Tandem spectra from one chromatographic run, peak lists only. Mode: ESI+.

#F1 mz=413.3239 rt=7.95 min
86.0954	3
124.9997	3
163.0157	3
184.0712	4
311.2939	30
312.2962	6
331.2157	8
337.2083	10
343.1972	3
345.2119	4
355.2144	3
361.2047	4
363.2190	5
413.3246	100

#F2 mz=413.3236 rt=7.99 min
180.9570	5
311.2937	58
312.2974	14
337.2012	5
345.2102	7
413.3226	100

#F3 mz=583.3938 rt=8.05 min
184.0719	4
283.2696	3
319.1947	6
321.2310	4
337.2043	17
338.2038	4
339.2408	3
355.2141	4
519.2561	5
537.1221	6
558.0224	3
580.8979	2
581.3756	3
583.3941	100

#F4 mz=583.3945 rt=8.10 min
184.0693	2
240.9199	2
519.2608	6
558.0215	2
580.3811	3
583.3951	100

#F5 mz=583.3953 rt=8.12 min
184.0667	3
326.3037	3
558.0095	3
583.3939	100

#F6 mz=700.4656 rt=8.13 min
124.9996	2
184.0727	100
185.0764	4
339.2879	3
700.4675	15

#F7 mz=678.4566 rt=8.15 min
184.0745	22
495.4069	6
678.4559	100

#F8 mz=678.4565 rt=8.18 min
184.0742	18
495.4037	6
678.4553	100

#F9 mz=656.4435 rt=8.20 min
184.0746	6
283.2602	5
297.2831	5
311.2896	6
519.2622	10
616.1682	6
653.4167	6
654.5980	5
656.4423	100

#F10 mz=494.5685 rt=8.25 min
158.9652	3
184.0743	3
242.2805	2
360.8510	3
363.1737	3
402.8495	3
494.5669	100

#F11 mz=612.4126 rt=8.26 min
184.0724	3
283.2650	4
567.2680	3
612.4153	100

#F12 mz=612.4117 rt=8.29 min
184.0769	2
283.2609	4
612.4128	100

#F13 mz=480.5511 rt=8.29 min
479.3138	12
480.3220	7
480.5505	100

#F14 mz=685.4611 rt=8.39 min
184.0733	4
685.4623	100

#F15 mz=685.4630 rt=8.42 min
483.2366	3
685.4630	100

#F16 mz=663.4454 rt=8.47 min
184.0736	4
283.2590	9
309.2767	6
663.4478	100

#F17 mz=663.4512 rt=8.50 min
184.0714	7
283.2598	9
284.2518	3
309.2815	13
663.4509	100

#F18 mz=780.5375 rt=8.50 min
86.0969	2
124.9992	3
146.9815	9
184.0725	100
185.0765	2
575.5037	3
597.4813	6
598.4834	2
721.4779	7
722.4841	2

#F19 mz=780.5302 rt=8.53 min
86.0964	2
124.9993	2
146.9816	8
184.0728	100
185.0737	4
207.9974	1
575.5005	2
576.5091	1
597.4799	3
598.4896	3
599.4911	1
721.4781	6
722.4848	2
780.5248	27

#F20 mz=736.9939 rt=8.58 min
86.0953	4
146.9796	3
164.0071	3
184.0726	45
185.0750	10
186.0754	4
681.4804	3
736.9972	100

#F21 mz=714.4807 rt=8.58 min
184.0720	35
280.1874	5
398.8705	3
575.4973	7
714.4813	100

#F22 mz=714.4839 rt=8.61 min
184.0724	32
280.1872	3
490.8115	3
558.7987	3
575.4974	5
577.5130	3
711.4666	3
714.4811	100

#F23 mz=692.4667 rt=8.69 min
184.0716	12
309.2789	6
669.7632	3
692.4689	100

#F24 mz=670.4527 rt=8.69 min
184.0662	3
283.2696	3
309.2776	3
310.2764	3
447.2901	2
472.7969	3
667.6042	5
670.4551	100

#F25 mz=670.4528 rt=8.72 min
117.0908	2
184.0718	1
233.1729	1
283.2596	2
389.2473	1
667.5961	2
670.4545	100

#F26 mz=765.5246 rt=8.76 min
124.9975	2
146.9808	9
164.0083	2
184.0719	100
185.0748	4
563.4983	2
577.5175	5
578.5159	3
585.4852	2
625.5167	2
627.5235	2
705.4734	3
706.4777	2
709.4673	3

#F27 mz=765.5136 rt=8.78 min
135.1134	2
146.9801	3
184.0723	100
185.0749	2
563.4986	2
577.5214	5
578.5215	2
623.4991	2
625.5164	3
627.5361	2
705.4772	2
707.4932	5
709.4689	3
765.5154	80

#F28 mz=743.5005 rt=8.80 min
86.0953	2
146.9814	2
184.0719	100
185.0752	9
463.2243	2
601.5193	4
602.5237	2
603.5354	6
681.4772	3
682.4891	2
703.4601	2
718.4614	2
740.5468	2
743.5006	57

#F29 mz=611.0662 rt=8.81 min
255.2306	11
283.2629	23
311.2906	5
611.0654	100

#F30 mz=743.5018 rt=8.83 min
164.0049	1
184.0721	100
185.0732	4
311.2924	2
601.5183	4
602.5237	2
603.5304	6
604.5375	2
681.4789	4
682.4800	3
703.4713	2
740.5522	3
741.4702	1
743.5001	78

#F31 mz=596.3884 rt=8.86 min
596.0553	100
596.3898	99
596.7231	55

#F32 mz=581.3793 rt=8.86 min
240.9173	6
280.9040	4
308.9070	7
330.8820	7
348.8984	5
422.8255	5
581.3778	100

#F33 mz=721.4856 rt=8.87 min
184.0719	63
185.0749	6
279.2642	3
361.2709	9
364.2556	4
542.4836	4
583.5015	2
666.4742	4
718.1107	4
718.4687	4
718.5653	6
718.7967	2
719.1190	3
721.4877	100

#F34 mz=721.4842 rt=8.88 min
164.0092	6
184.0721	76
185.0758	5
279.2655	2
361.2719	5
490.8157	4
542.4915	5
666.4857	3
681.4733	5
718.1261	3
718.4688	4
718.5768	3
719.5657	4
721.4880	100

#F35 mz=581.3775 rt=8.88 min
240.9192	3
308.9002	4
330.8847	4
348.8941	6
581.3788	100

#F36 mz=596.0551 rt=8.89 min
177.1203	5
184.0656	6
462.8062	5
596.0539	100

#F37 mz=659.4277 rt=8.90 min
184.0690	6
284.2651	6
657.4427	5
659.4246	100

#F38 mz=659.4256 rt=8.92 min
656.3821	5
659.4277	100

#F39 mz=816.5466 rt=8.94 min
146.9767	3
184.0713	53
185.0745	9
186.0755	7
341.3089	2
627.5304	3
628.5303	5
629.5466	3
633.5199	4
757.5088	9
758.5214	3
813.5374	3
813.6014	3
816.5452	100

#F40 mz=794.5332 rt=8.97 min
146.9805	8
184.0713	100
185.0745	6
606.5544	2
611.4912	3
651.5344	6
652.5317	3
655.5568	10
656.5657	6
733.5148	3
735.4877	3
791.5652	3
792.5765	3
794.5333	93

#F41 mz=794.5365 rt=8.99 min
86.0938	3
146.9802	5
184.0717	100
185.0758	3
606.5473	3
612.5082	2
651.5275	9
652.5306	6
655.5604	8
656.5654	4
732.5001	3
733.5002	2
792.5742	3
794.5331	88

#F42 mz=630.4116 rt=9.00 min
226.9503	7
283.2579	6
284.2638	3
355.0694	2
598.3947	6
598.8954	3
599.3958	3
627.5621	4
628.4033	5
630.4113	100

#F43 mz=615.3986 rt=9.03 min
255.2262	11
283.2622	16
284.2617	3
612.5535	4
612.7147	3
613.0489	2
613.3853	3
615.3998	100

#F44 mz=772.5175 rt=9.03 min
86.0954	2
124.9977	2
146.9787	3
164.0068	1
184.0712	100
185.0730	8
186.0773	2
226.9486	2
362.9229	2
629.5375	2
769.4783	2
769.5581	2
770.5882	4
772.5194	84

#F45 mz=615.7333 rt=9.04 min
177.1111	3
184.0703	4
240.9128	4
255.2286	10
283.2598	9
284.2671	4
390.8524	4
612.5555	4
615.7335	100

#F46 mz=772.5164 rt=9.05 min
124.9983	2
146.9795	2
164.0108	2
184.0712	100
185.0739	9
226.9484	4
629.5562	1
630.5453	1
756.5469	1
769.4963	2
769.5770	3
770.4315	2
770.5868	2
772.5185	86

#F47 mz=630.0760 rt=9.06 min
158.9631	6
184.0708	7
226.9480	14
255.2292	7
283.2603	28
370.3237	8
371.3431	6
598.9023	7
626.5714	9
627.5800	11
630.0742	100

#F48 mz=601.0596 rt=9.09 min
598.3978	18
598.7205	3
598.8920	17
599.4006	6
601.0576	100

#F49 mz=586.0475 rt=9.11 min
400.8406	4
554.3684	3
584.0428	3
586.0479	100

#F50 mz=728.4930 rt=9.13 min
86.0954	1
146.9807	2
184.0707	37
337.2686	3
339.2859	3
542.4797	2
666.4719	2
667.4847	2
668.4829	2
679.4570	1
725.4914	1
725.5397	1
726.5463	1
728.4916	100

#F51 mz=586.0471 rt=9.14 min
584.6261	3
584.8752	2
586.0485	84
586.3044	3
586.3835	100

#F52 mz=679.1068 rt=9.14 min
184.0695	7
679.1078	100

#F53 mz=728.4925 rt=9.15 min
146.9780	2
157.1015	1
184.0706	24
185.0763	2
186.1221	1
337.2692	2
339.2841	2
506.3271	1
542.4838	1
563.3684	1
667.4792	1
668.4886	2
725.4907	1
728.4910	100

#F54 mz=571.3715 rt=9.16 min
322.8637	11
390.8519	6
460.8024	3
571.3723	100

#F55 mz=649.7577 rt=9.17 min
269.2457	2
283.2608	6
297.2749	4
311.2874	4
649.7557	100

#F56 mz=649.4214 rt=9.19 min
184.0728	3
283.2598	7
311.2911	3
398.8733	2
490.8163	3
646.4043	2
649.4208	100

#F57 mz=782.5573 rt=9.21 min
86.0948	6
146.9797	50
164.9896	4
184.0707	100
185.0735	6
577.5131	13
578.5153	7
599.4943	27
600.5001	11
723.4850	32
724.4900	16
779.5233	4
780.5402	4
782.5582	56

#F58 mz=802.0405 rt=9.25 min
146.9795	10
184.0705	19
599.5024	2
621.4819	11
622.4802	5
623.4891	2
745.4635	10
746.4673	2
747.4877	2
773.4990	1
782.5552	2
798.5321	3
800.5082	2
802.0391	100

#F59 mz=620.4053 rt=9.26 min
289.9386	4
331.9486	8
351.9557	6
393.9647	15
413.9721	10
415.9658	9
455.9782	13
457.9755	4
475.9886	15
477.9829	35
540.0001	98
540.9998	8
558.0097	27
620.4033	100

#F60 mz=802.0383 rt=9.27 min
146.9779	8
164.9892	2
184.0705	12
185.0724	2
599.5065	2
600.4933	2
621.4814	9
622.4816	4
745.4690	9
746.4767	3
747.4862	2
756.5452	2
798.5315	3
802.0386	100

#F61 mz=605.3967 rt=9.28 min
184.0705	2
534.3107	2
603.4045	2
605.3953	100

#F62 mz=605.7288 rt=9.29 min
283.2517	1
352.8254	1
600.5269	1
605.7290	100

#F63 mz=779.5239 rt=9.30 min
146.9797	79
164.9890	7
184.0702	96
577.5137	33
578.5165	7
599.4933	57
600.4957	13
723.4830	55
724.4866	20
776.1688	7
776.5013	8
776.8392	8
777.5607	12
779.5234	100

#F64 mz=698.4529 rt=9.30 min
184.0690	8
226.9485	12
250.2505	3
311.2887	3
339.2851	3
695.4579	2
696.4584	2
696.9430	2
698.4536	100

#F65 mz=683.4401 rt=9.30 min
680.4691	3
681.0999	3
681.4210	3
683.4398	100

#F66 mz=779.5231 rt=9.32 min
86.0961	6
146.9794	80
164.9900	6
184.0701	86
577.5118	30
578.5126	9
599.4928	51
600.4973	15
723.4846	56
724.4871	16
776.1698	13
776.4987	16
776.8328	13
779.5226	100

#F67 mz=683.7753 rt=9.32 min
184.0689	2
264.2700	2
283.2607	2
680.7598	3
683.7773	100

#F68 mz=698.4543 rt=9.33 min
184.0696	10
226.9489	13
288.9213	3
337.2615	2
339.2886	2
364.2607	2
698.4522	100

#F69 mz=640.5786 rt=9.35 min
255.2279	31
256.2296	5
283.2596	100
284.2627	21
285.2635	2
311.2420	1
311.2890	32
312.2929	7
390.8425	1
620.0674	3
620.4025	3
640.5781	34

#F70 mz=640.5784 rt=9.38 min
255.2274	33
256.2309	5
283.1988	2
283.2585	100
284.2615	18
285.2640	3
311.2891	35
312.2943	7
322.8638	1
620.4088	2
640.5771	37

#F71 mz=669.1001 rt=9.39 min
226.9485	2
283.2577	14
284.2590	2
309.2760	13
310.2751	3
311.2923	3
312.3038	2
666.5173	2
666.5939	8
669.0997	100

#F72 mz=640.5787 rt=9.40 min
255.2275	39
256.2328	6
283.2584	100
284.2621	20
311.2906	32
312.2942	8
390.8514	1
640.5779	39

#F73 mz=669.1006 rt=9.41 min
281.2415	2
283.2595	16
284.2615	5
285.2654	2
309.2737	16
310.2812	4
311.2905	5
666.4097	2
666.5476	2
666.5955	8
667.5946	4
669.1017	100

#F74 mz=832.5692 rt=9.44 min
86.0953	3
146.9787	18
184.0699	21
627.5262	6
628.5253	3
649.5054	31
650.5114	15
651.5211	4
773.4972	26
774.4998	15
775.5073	3
830.5543	100
831.0571	96
832.5695	46

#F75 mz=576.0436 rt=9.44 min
390.8503	4
392.8611	5
573.4959	8
576.0431	100

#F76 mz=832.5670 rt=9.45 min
86.0943	3
146.9786	20
184.0697	22
207.9949	3
627.5260	7
628.5267	3
649.5062	30
650.5081	15
651.5132	5
773.4987	24
774.4982	10
830.5538	100
831.0559	94
832.5690	37

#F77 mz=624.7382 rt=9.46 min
283.2585	2
331.9471	1
393.9619	1
413.9676	1
415.9649	2
455.9780	2
475.9861	2
477.9835	4
539.9976	10
541.0044	1
558.0082	4
622.0187	100
623.0219	16
624.7394	15

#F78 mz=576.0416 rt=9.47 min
322.8619	6
348.8951	5
573.4341	5
576.0418	100

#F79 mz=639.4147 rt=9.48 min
226.9448	1
255.2276	34
256.2302	5
283.2581	100
284.2615	13
285.2644	2
311.2890	28
312.2932	6
322.8586	1
390.8471	2
639.4133	68

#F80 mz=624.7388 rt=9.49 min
283.2566	2
331.9484	1
351.9534	1
393.9639	2
413.9688	2
455.9777	2
475.9832	2
477.9812	5
539.9962	10
540.9949	1
558.0080	4
622.0181	100
623.0215	17
624.7387	20

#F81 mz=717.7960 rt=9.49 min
184.0694	13
226.9443	3
330.8811	4
398.8707	6
540.7764	2
558.7994	2
715.4576	3
717.7968	100

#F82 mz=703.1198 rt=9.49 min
90.9734	3
158.9611	4
184.0695	24
226.9467	19
294.9336	2
355.0612	3
362.9164	3
603.5297	2
700.4314	2
703.1210	100

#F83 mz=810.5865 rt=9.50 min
86.0955	1
124.9975	2
146.9787	7
184.0695	100
185.0724	7
207.9934	2
603.5236	2
625.5045	3
627.5214	1
749.4979	3
750.4984	1
808.5426	33
809.0418	29
810.5862	9

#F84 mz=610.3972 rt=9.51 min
255.2272	9
256.2320	2
283.2576	12
284.2614	2
311.2911	2
610.3980	100

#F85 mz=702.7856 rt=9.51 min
158.9613	4
184.0695	29
226.9484	16
339.2889	2
362.9185	3
430.9049	2
654.4105	2
702.7839	100

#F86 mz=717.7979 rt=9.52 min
184.0688	10
398.8702	3
490.8059	3
492.8103	2
540.7847	3
717.7963	100

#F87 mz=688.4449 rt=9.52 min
307.2576	2
309.2662	5
669.0958	2
685.4278	3
686.1008	3
686.4321	3
688.4447	100

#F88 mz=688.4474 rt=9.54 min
309.2749	7
311.2845	2
519.3201	2
685.4329	3
686.0868	2
686.4336	2
688.4462	100

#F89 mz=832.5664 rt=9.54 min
86.0946	9
146.9789	49
184.0691	34
207.9955	10
627.5264	13
649.5059	75
650.5093	38
651.5226	8
773.4969	59
774.4990	34
775.4998	8
830.5553	54
831.0546	44
832.5659	100

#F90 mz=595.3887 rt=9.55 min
252.8709	3
320.8562	2
595.3860	100

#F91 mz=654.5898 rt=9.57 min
226.9472	4
255.2265	7
269.2415	38
270.2439	9
283.2578	100
284.2640	26
297.2722	53
298.2761	11
311.2873	59
312.2911	7
610.4036	5
610.7266	5
652.5717	4
654.5887	66

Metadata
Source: Mus musculus
Instrument: impact
Preparation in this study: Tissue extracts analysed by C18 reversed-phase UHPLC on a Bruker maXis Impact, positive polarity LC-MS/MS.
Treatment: Candida colonization
Material: vagina
Method: C18 RP-UHPLC positive maXis Impact
